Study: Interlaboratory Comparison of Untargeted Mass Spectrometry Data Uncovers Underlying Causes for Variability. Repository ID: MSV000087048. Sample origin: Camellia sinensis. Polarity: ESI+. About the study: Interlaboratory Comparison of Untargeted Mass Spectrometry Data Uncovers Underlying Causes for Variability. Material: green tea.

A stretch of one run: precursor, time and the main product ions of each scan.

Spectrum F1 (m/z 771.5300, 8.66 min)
strong (>30%): 609.4521 610.4540
medium (5-30%): 184.0734 591.4384 611.4587
weak (<5%): 517.4083 592.4404 595.4786 612.4580 735.4909 753.4939 756.5529

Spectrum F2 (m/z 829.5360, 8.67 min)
strong (>30%): 184.0737
medium (5-30%): 573.4835 794.5368 811.5173 812.5411 813.5254 814.5583
weak (<5%): 535.2873

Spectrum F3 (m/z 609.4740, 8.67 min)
strong (>30%): 355.0693 356.0711
medium (5-30%): 221.0853 266.9987 281.0490 333.2451 357.0642 371.1062 415.0333 517.4025 518.4063 535.4180 591.4174 591.4428 592.4412
weak (<5%): 222.0815 259.2121 282.0494 303.0533 323.2428 337.2542 351.2646 357.0810 400.9805 467.3823 518.3864 553.4280 593.4575

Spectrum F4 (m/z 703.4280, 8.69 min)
strong (>30%): 184.0743 519.2926

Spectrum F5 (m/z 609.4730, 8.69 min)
strong (>30%): 355.0693 356.0715
medium (5-30%): 221.0854 222.0865 281.0526 282.0495 333.2387 357.0706 415.0426 467.3702 517.4045 518.4143 535.4036 591.4429 592.4377 592.4632
weak (<5%): 147.1183 185.1305 267.0030 281.2095 283.0457 335.2603 358.0692 489.0587 536.4142 577.1357 593.4367 593.4636

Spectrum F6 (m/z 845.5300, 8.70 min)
strong (>30%): 184.0742 718.4177 719.3951 720.4050 758.4603 759.4324 799.4587 800.4597 827.4926 828.4949
medium (5-30%): 594.2977 648.3566 678.3923 679.3888 717.4115 719.4385 721.4068 735.4294 747.4304 757.4532 760.4313 760.4771 761.4422 775.4553 776.4383 776.4713 801.4688 827.4341

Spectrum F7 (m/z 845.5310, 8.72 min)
strong (>30%): 184.0750 719.3994 720.4057 759.4304 760.4322 799.4578 800.4645 827.4877 828.4974
medium (5-30%): 425.2181 426.2183 535.3008 649.3592 677.3903 678.3920 717.4186 718.4297 721.3988 747.4259 757.4464 758.4158 758.4552 775.4592 776.4556 801.4713 812.5511 828.5446 829.5345

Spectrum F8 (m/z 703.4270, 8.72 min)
strong (>30%): 184.0743 425.1798 425.2162
medium (5-30%): 519.2916

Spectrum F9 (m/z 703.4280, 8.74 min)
strong (>30%): 184.0743 425.2142
medium (5-30%): 425.1774 519.3017

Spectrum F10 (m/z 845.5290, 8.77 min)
strong (>30%): 184.0735 799.4604
medium (5-30%): 185.0768 425.2121 426.2136 441.1922 442.1915 443.1939 443.2385 659.5871 660.6065 719.3984 720.4021 758.4511 759.4278 760.4285 794.5367 800.4636 812.5494 813.5546 827.5020 828.4896
weak (<5%): 427.2296 795.5345 801.4775 827.4591 828.5366 829.4989

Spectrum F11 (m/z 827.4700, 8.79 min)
strong (>30%): 425.2148
medium (5-30%): 184.0736 426.2187 794.5316 812.5442
weak (<5%): 427.2221 778.5383

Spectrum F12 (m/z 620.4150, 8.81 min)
strong (>30%): 479.3730 480.3767
medium (5-30%): 481.3768 602.3806 603.3856
weak (<5%): 313.2727 605.2394
